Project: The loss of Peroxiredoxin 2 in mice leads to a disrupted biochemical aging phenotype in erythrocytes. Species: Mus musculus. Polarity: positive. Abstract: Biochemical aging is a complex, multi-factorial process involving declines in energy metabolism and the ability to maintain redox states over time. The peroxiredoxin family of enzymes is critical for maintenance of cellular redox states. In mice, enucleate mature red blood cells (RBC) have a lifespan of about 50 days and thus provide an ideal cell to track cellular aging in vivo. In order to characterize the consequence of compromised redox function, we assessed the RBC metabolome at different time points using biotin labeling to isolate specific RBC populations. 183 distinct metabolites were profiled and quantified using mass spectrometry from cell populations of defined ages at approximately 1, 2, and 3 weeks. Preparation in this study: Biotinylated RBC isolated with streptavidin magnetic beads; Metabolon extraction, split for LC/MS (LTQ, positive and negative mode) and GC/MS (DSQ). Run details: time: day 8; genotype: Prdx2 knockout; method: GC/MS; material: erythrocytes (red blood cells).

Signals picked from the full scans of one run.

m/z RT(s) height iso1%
252.4 182 2.6e5 -
218.8 183 7.8e5 -
217.8 183 3.5e5 -
221.1 183 5.2e7 21
205.1 183 4.1e6 24
219.4 183 2.2e6 -
95.0 183 8.4e5 -
146.1 183 7.0e5 -
216.9 183 3.5e5 -
203.7 183 3.3e5 -
161.1 183 3.1e5 -
204.3 183 2.6e5 -
130.2 187 2.7e6 -
144.1 187 9.6e5 -
129.5 187 7.6e5 -
151.1 188 9.4e5 -
244.1 188 5.2e5 10
131.1 191 5.7e5 -
152.1 191 5.4e5 -
147.1 191 7.3e6 15
153.0 191 3.3e6 18
155.0 191 1.4e6 13
66.1 191 9.0e5 -
181.1 191 6.6e5 23
145.8 191 4.9e5 -
93.0 191 2.9e5 -
183.1 191 2.7e5 -
52.0 191 2.6e5 -
187.3 191 2.7e5 -
89.1 191 8.6e5 8
116.0 192 6.3e5 -
149.1 197 4.5e5 -
151.1 197 5.3e5 14
95.0 197 2.7e5 -
56.1 198 8.5e5 -
144.1 198 5.7e5 -
69.0 198 5.1e5 -
89.1 199 8.7e5 9
59.1 199 4.3e5 -
204.1 199 2.7e5 -
71.9 199 4.9e5 -
143.2 201 2.9e5 -
147.1 202 8.1e6 17
146.2 202 9.8e5 -
203.2 202 9.0e5 18
66.1 202 6.7e5 -
114.0 202 6.6e5 -
131.1 202 3.7e5 16
170.1 203 3.5e5 -
120.1 203 3.4e5 14
86.1 203 3.5e6 6
56.1 203 9.0e5 -
58.1 204 8.9e6 -
101.1 204 7.3e6 -
72.1 204 2.8e6 -
115.3 204 4.8e5 -
73.0 205 2.2e7 -
70.0 205 1.8e7 8
144.1 205 9.9e6 14
159.1 205 6.6e6 13
75.0 205 6.0e6 10
116.1 205 4.3e6 11
102.1 205 4.1e6 12
74.1 205 3.3e6 -
158.1 205 2.2e6 -
59.1 205 1.9e6 -
143.3 205 1.1e6 -
100.1 205 9.9e5 -
68.1 205 9.7e5 -
55.1 205 6.2e5 -
61.1 205 5.7e5 7
114.9 205 5.4e5 -
57.1 205 4.8e5 -
64.7 205 4.2e5 -
141.9 205 3.7e5 -
54.1 205 3.4e5 -
131.1 205 3.4e5 -
64.2 205 2.7e5 -
69.1 205 2.8e6 -
142.5 205 4.9e5 -
60.1 205 4.4e5 -
130.1 207 3.7e6 12
158.1 207 7.5e5 -
72.2 210 1.8e6 -
173.2 210 1.4e6 -
99.0 210 5.0e5 -
172.1 210 3.9e5 -
174.1 210 1.9e7 19
100.0 210 1.6e7 11
73.0 210 1.4e7 8
59.1 210 4.7e6 10
86.1 210 3.1e6 12
130.1 210 1.9e6 -
189.2 210 8.3e5 -
117.1 210 7.0e5 -
131.1 210 6.9e5 -
171.9 210 5.7e5 -
58.1 210 5.5e5 -
114.1 210 5.2e5 -
116.1 210 5.0e5 -
115.1 210 3.4e5 -
129.1 210 2.9e5 -
190.2 210 2.8e5 -
85.0 210 3.4e5 -
56.1 211 1.3e7 5
71.1 211 5.7e6 -
113.1 211 3.8e6 -
70.1 211 1.7e6 -
54.1 211 7.0e5 -
112.1 211 3.9e5 -
68.1 211 3.1e5 -
163.2 212 7.1e5 -
151.1 212 3.3e5 -
171.1 213 2.9e6 18
78.1 213 2.6e5 -
142.0 213 1.0e6 -
73.0 214 6.9e7 8
144.1 214 6.4e7 12
158.1 214 2.1e7 14
59.1 214 9.7e6 8
72.0 214 6.7e6 -
70.1 214 4.4e6 -
102.1 214 4.3e6 11
100.1 214 3.9e6 -
143.0 214 3.8e6 -
58.1 214 2.1e6 -
57.1 214 1.9e6 -
56.1 214 1.9e6 -
86.1 214 1.9e6 -
98.1 214 1.7e6 -
114.1 214 1.6e6 -
71.1 214 1.2e6 -
101.2 214 9.4e5 -
84.1 214 8.7e5 -
128.1 214 7.1e5 -
116.1 214 6.3e5 -
141.2 214 5.6e5 -
173.3 214 5.3e5 -
115.1 214 4.7e5 -
130.1 214 4.3e5 -
87.1 214 3.6e5 -
85.2 214 3.4e5 -
54.1 214 3.4e5 -
142.4 214 2.9e6 -
157.2 214 1.7e6 -
55.1 214 1.4e6 -
156.1 214 9.4e5 -
64.5 214 9.4e5 9
69.1 214 7.5e5 -
99.2 214 4.6e5 -
113.3 214 4.3e5 -
68.1 214 3.9e5 -
58.1 219 2.3e6 -
55.1 219 3.4e5 -
72.1 220 4.3e6 -
87.1 220 3.3e6 7
75.0 220 6.6e5 -
74.1 220 5.9e5 -
86.2 220 4.2e5 -
71.3 220 4.7e5 -
73.0 221 5.6e6 -
130.1 221 3.8e6 13
158.1 221 8.4e5 20
59.1 221 6.7e5 10
129.2 221 4.3e5 -
116.1 221 2.9e5 -
281.1 222 1.6e6 31
86.1 222 5.5e5 -
221.1 223 1.1e7 20
263.2 223 1.3e6 27
207.1 223 8.2e5 -
72.2 223 7.8e5 -
175.1 223 7.0e5 18
189.1 223 5.8e5 22
262.2 223 5.1e5 -
71.7 223 4.4e5 -
206.2 223 3.3e5 -
73.0 223 1.2e7 9
205.1 223 1.0e6 -
133.0 223 9.8e5 15
220.2 223 6.6e5 -
191.1 223 5.8e5 -
219.4 223 5.1e5 -
59.1 223 3.7e5 10
131.0 223 3.5e5 -
174.1 223 2.7e5 -
115.0 223 2.6e5 -
115.1 233 2.8e6 9
100.1 233 8.0e5 14
206.8 233 3.3e5 -
58.1 233 1.6e7 4
86.1 233 4.9e6 8
72.1 233 4.1e6 -
56.1 233 2.1e6 -
69.0 233 1.9e6 -
183.2 233 1.7e6 6
71.1 233 7.0e5 -
198.2 233 6.5e5 8
169.1 233 6.3e5 6
70.1 233 5.6e5 -
78.0 233 5.4e5 10
84.2 233 3.0e5 -
54.2 233 2.9e5 -
126.0 233 1.5e6 10
85.2 233 9.4e5 -
57.1 233 8.4e5 -
197.7 233 3.1e5 -
105.1 235 3.0e5 -
75.1 238 7.2e5 -
129.1 238 3.4e5 17
72.1 242 2.6e6 -
58.1 242 8.2e5 -
86.1 242 8.1e5 -
126.1 242 7.1e5 7
56.1 242 6.6e5 -
70.1 242 2.6e5 -
262.2 245 2.8e6 28
71.8 245 7.3e5 -
146.0 245 6.7e5 -
145.2 245 5.2e5 -
267.2 245 4.2e5 -
261.2 245 2.8e5 -
73.0 245 1.9e7 8
147.1 245 1.4e7 14
174.1 245 2.8e6 21
151.1 245 2.8e6 14
77.0 245 2.1e6 9
100.0 245 1.8e6 -
131.1 245 1.2e6 15
266.2 245 1.2e6 -
221.1 245 7.7e5 22
133.1 245 5.8e5 -
158.0 245 5.0e5 18
59.1 245 5.0e5 -
168.1 245 4.7e5 -
76.1 245 4.5e5 -
71.2 245 4.4e5 -
150.1 245 4.0e5 -
117.1 245 3.8e5 -
135.1 245 3.4e5 17
101.1 245 2.9e5 -
224.1 245 2.9e5 -
58.2 245 2.5e5 -
207.1 250 1.3e6 23
86.1 253 9.2e5 5
207.1 259 1.2e6 22
174.1 261 8.1e5 13
130.2 261 6.0e5 -
73.0 262 2.7e7 9
147.1 262 2.3e7 15
117.1 262 1.7e7 9
191.2 262 3.8e6 21
190.1 262 2.9e6 -
66.1 262 2.5e6 -
72.1 262 1.7e6 -
59.1 262 1.3e6 -
145.8 262 1.3e6 -
133.0 262 1.2e6 -
131.1 262 9.6e5 -
88.1 262 9.3e5 -
58.1 262 7.8e5 -
219.1 262 7.6e5 19
145.1 262 6.7e5 -
55.1 262 6.5e5 -
71.1 262 6.2e5 -
115.0 262 5.2e5 -
87.1 262 4.4e5 -
61.1 262 3.8e5 -
101.1 262 3.7e5 -
67.1 262 3.7e5 9
132.1 262 3.6e5 -
52.1 262 3.3e5 -
189.1 262 3.2e5 -
102.0 262 3.0e5 -
103.0 262 3.0e5 -
134.1 262 2.9e5 -
116.3 262 1.4e6 -
146.2 262 9.5e5 -
72.6 265 5.5e5 -
221.1 266 3.5e5 18
242.1 268 4.9e5 19
73.0 268 1.2e7 8
147.1 268 2.9e6 17
103.1 268 2.4e6 11
192.1 268 1.7e6 19
77.0 268 1.6e6 7
72.0 268 1.1e6 -
272.2 268 6.7e5 18
188.1 268 5.4e5 -
100.0 268 4.7e5 -
59.1 268 3.9e5 -
56.0 268 3.6e5 -
147.1 277 1.4e6 -
148.1 277 3.0e5 -
143.1 282 2.3e6 15
75.0 282 9.0e5 -
70.0 282 6.1e5 -
188.2 282 4.1e5 -
101.1 282 2.7e5 -
59.1 282 2.7e5 -
72.1 284 9.6e6 -
76.0 284 1.4e6 -
83.1 284 6.9e5 -
126.0 284 4.8e5 -
119.2 284 3.6e5 -
104.0 284 3.5e5 -
51.0 284 2.7e5 -
86.1 285 1.4e8 6
73.0 285 5.1e7 9
198.1 285 1.8e7 11
77.0 285 1.6e7 11
85.0 285 1.5e7 -
58.1 285 1.1e7 -
56.1 285 1.0e7 -
57.1 285 6.5e6 -
70.1 285 6.3e6 -
127.0 285 4.0e6 10
120.0 285 3.6e6 11
69.0 285 3.1e6 -
71.1 285 2.5e6 -
130.1 285 2.5e6 15
84.1 285 2.3e6 -
170.1 285 1.9e6 11
59.1 285 1.7e6 -
255.2 285 1.6e6 15
55.1 285 1.4e6 -
113.1 285 1.3e6 12
54.1 285 9.2e5 -
196.8 285 8.8e5 -
143.0 285 8.7e5 -
63.0 285 8.2e5 -
83.6 285 8.1e5 -
99.1 285 6.7e5 -
100.1 285 5.9e5 -
149.1 285 4.8e5 19
270.2 285 4.8e5 15
50.4 285 4.4e5 -
107.1 285 4.0e5 -
196.2 285 3.9e5 -
97.1 285 3.4e5 -
96.1 285 3.2e5 -
195.5 285 3.0e5 -
269.2 285 2.9e5 -
61.0 285 2.7e5 -
60.1 285 2.7e5 -
81.1 285 2.6e5 -
116.1 286 6.2e6 10
147.1 286 1.6e6 14
115.0 286 3.9e5 -
115.4 286 7.3e5 -
146.5 286 4.2e5 -
190.2 286 3.2e5 -
170.3 287 3.6e5 -
75.0 292 9.5e5 -
55.1 292 7.2e5 -
67.2 292 6.7e5 8
82.1 292 6.3e5 -
81.2 292 4.6e5 -
59.1 292 3.8e5 -
83.1 292 2.9e5 -
143.2 293 1.3e6 19
73.0 294 2.6e6 10
143.1 294 1.9e6 14
70.1 294 3.7e5 -
188.2 294 3.0e5 -
72.0 294 2.9e5 -
56.1 294 3.0e5 -
102.0 296 1.4e6 15
147.1 296 9.9e5 18
188.2 301 5.6e5 13
130.1 301 4.2e5 -
72.1 301 4.2e5 -
174.2 301 2.7e5 17
267.0 302 3.0e5 31
158.2 305 5.0e5 17
86.2 306 9.5e5 6
72.2 307 2.8e5 -
147.1 308 7.3e5 -
191.1 308 4.5e5 -
90.1 319 2.8e5 -
91.1 320 2.9e6 -
92.1 320 1.7e6 10
147.1 320 1.0e6 -
148.1 320 9.6e5 17
77.1 320 3.6e5 -
105.1 320 3.2e5 16
65.1 320 3.2e5 -
73.0 326 5.0e6 10
221.1 326 2.0e6 -
207.1 326 8.5e5 22
222.1 326 5.8e5 -
225.1 326 5.8e5 25
151.1 326 5.4e5 6
336.2 326 5.4e5 -
72.0 326 4.5e5 -
223.1 326 3.6e5 -
248.1 326 6.5e5 25
126.1 327 4.4e5 13
56.1 327 2.8e5 -
71.1 328 2.9e5 -
